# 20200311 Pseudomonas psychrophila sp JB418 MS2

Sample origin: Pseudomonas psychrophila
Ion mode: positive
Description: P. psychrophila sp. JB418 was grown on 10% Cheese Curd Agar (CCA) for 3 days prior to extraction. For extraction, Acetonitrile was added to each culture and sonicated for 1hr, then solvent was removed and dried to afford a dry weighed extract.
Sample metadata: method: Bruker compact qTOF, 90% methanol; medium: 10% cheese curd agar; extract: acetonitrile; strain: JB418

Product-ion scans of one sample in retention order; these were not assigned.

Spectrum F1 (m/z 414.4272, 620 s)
396.4161 100; 378.4109 65; 366.4017 61; 372.1703 48; 397.4120 37; 353.2036 36; 372.2265 33; 367.4414 28; 190.0235 27; 322.1452 26

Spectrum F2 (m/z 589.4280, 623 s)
589.4261 100; 165.0164 2; 214.0529 2; 293.1130 2; 388.7734 2; 440.4248 2; 219.1545 2; 470.6944 2; 155.0194 2; 518.0174 2

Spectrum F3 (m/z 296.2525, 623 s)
256.2612 100; 153.1289 34; 279.2293 21; 257.2707 21; 169.1248 18; 167.1486 13; 183.1350 12; 169.1542 10; 213.8947 10; 181.1256 9

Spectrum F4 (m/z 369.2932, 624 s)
369.2957 100; 324.3228 4; 282.2837 2; 367.2715 2; 161.9722 2; 354.2200 1; 199.8930 1; 248.1100 1; 277.8246 1; 282.7332 1

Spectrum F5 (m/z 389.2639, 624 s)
149.0278 100; 150.0318 19; 167.0376 13; 223.0768 7; 245.0243 7; 319.7485 6; 154.9913 6; 167.0101 6; 199.1192 6; 299.2734 6

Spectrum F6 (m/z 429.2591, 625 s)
315.1194 100; 189.0163 48; 317.1362 46; 167.1049 44; 427.2464 40; 429.2590 40; 301.1484 28; 169.1211 16; 311.2897 15; 171.0064 14

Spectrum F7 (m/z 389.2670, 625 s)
149.0276 100; 167.0345 16; 251.0433 10; 348.1714 8; 237.9237 7; 205.9345 6; 256.2764 6; 163.0167 5; 172.1153 5; 151.0298 5

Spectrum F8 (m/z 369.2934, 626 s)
324.3292 100; 284.0579 24; 324.3648 21; 200.8781 21; 177.9253 21; 163.9447 20; 159.9179 20; 159.9910 20; 153.9901 19; 173.0233 19

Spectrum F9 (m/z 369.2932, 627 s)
369.2952 100; 324.3316 41; 325.3320 15; 198.0332 14; 201.8624 14; 326.3249 13; 294.8334 9; 158.0946 8; 164.1472 8; 175.0184 8

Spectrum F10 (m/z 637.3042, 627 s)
581.2429 100; 525.1774 82; 393.0844 58; 147.1209 39; 337.0321 33; 582.2498 26; 394.0913 21; 469.1159 18; 526.1951 18; 582.3154 17

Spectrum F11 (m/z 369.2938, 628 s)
369.2974 100; 324.3254 52; 272.0634 14; 150.0202 14; 256.8391 14; 182.0180 12; 253.8984 12; 325.3220 12; 147.9927 11; 224.9813 11

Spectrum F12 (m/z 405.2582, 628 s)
149.0252 100; 405.2615 20; 150.0288 11; 181.0527 9; 149.0648 4

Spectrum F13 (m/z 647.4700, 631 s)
647.4778 100; 177.1084 8; 274.8137 7; 425.8235 7; 147.0872 6; 385.0865 6; 398.1570 6; 645.4371 6; 490.7674 6; 218.8157 6

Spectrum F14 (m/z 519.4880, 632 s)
517.3745 100; 446.3961 59; 519.4940 59; 447.3950 26; 316.3155 14; 447.4368 13; 176.0032 12; 212.9738 12; 329.1813 11; 379.7271 10

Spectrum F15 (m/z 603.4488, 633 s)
603.4490 100; 339.2058 7; 332.9892 6; 383.0195 6; 199.0284 6; 253.8372 6; 161.0058 6; 320.2515 6; 151.9942 5; 478.3516 5

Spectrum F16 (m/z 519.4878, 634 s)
517.3622 100; 517.3956 67; 519.4954 65; 446.3999 63; 447.3925 16; 380.3675 13; 218.0858 13; 255.0708 13; 400.7065 12; 183.8680 11

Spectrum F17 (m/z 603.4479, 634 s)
603.4401 100; 184.0762 12; 320.2645 12; 217.8096 11; 367.3182 10; 318.2576 9; 304.9963 9; 156.1730 9; 472.1386 9; 205.1180 8

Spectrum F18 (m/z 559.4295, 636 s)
282.3052 100; 253.0983 84; 277.2121 84; 409.7827 83; 231.0747 79; 293.7616 78; 367.2894 75; 183.0292 74; 190.8947 74; 204.8903 70

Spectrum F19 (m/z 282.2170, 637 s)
211.1490 100; 210.1322 96; 153.1279 87; 238.2528 84; 211.1279 82; 149.1328 79; 169.0951 62; 240.2653 57; 190.8797 56; 212.1462 55

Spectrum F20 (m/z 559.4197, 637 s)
559.4207 100; 413.2213 5; 282.2787 4; 147.1391 4; 284.2791 3; 557.4018 3; 209.0405 3; 278.1689 3; 279.2593 3; 479.4192 3

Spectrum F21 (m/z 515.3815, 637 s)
283.2606 100; 257.2702 98; 513.5139 61; 256.2644 53; 284.3093 48; 341.2196 35; 149.0262 34; 194.9095 33; 408.7905 32; 351.2347 31

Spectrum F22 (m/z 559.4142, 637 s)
559.4191 100; 282.2961 5; 282.2707 4; 557.3757 4; 548.0571 3; 444.7369 3; 304.3160 3; 424.7845 2; 492.8369 2; 173.0177 2

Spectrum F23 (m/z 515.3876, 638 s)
513.5052 100; 284.2621 95; 256.2610 71; 311.2882 62; 228.8077 60; 184.0809 54; 283.2602 50; 413.7993 48; 452.9109 44; 313.9810 41

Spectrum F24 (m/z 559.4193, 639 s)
559.4121 100; 282.2802 9; 355.2115 8; 400.4599 7; 352.1997 6; 308.9801 5; 228.9092 5; 534.2415 5; 212.8034 5; 263.8466 5

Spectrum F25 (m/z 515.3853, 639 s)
515.3903 100; 257.2695 7; 256.2630 5; 283.2788 4; 201.8187 3; 149.0319 3; 153.1253 3; 512.5213 3; 236.1958 2; 171.0025 2

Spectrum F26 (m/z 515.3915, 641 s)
515.3900 100; 257.2760 8; 256.2623 7; 284.2617 5; 318.7866 4; 513.5021 4; 153.9698 4; 354.2131 4; 412.9642 4; 229.2414 4

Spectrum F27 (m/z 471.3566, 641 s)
471.3611 100; 172.1166 57; 226.0801 7; 268.0216 6; 196.1364 6; 174.1074 6; 163.9996 5; 177.1372 5; 286.0259 5; 159.0167 5

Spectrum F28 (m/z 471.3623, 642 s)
471.3626 100; 172.1175 70; 204.0403 8; 278.0857 8; 187.0211 7; 400.2217 7; 469.3799 7; 289.8687 7; 173.1313 6; 245.1479 6

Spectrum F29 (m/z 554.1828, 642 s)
223.0654 100; 355.0752 64; 225.0446 58; 207.0340 48; 299.0628 43; 281.0515 37; 209.0103 36; 356.0719 35; 267.0016 31; 191.0021 31

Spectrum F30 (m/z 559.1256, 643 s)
559.1290 100; 449.8046 19; 267.9550 14; 282.2887 14; 225.0633 14; 157.0039 14; 280.2780 13; 211.0053 13; 192.0108 13; 376.0900 13
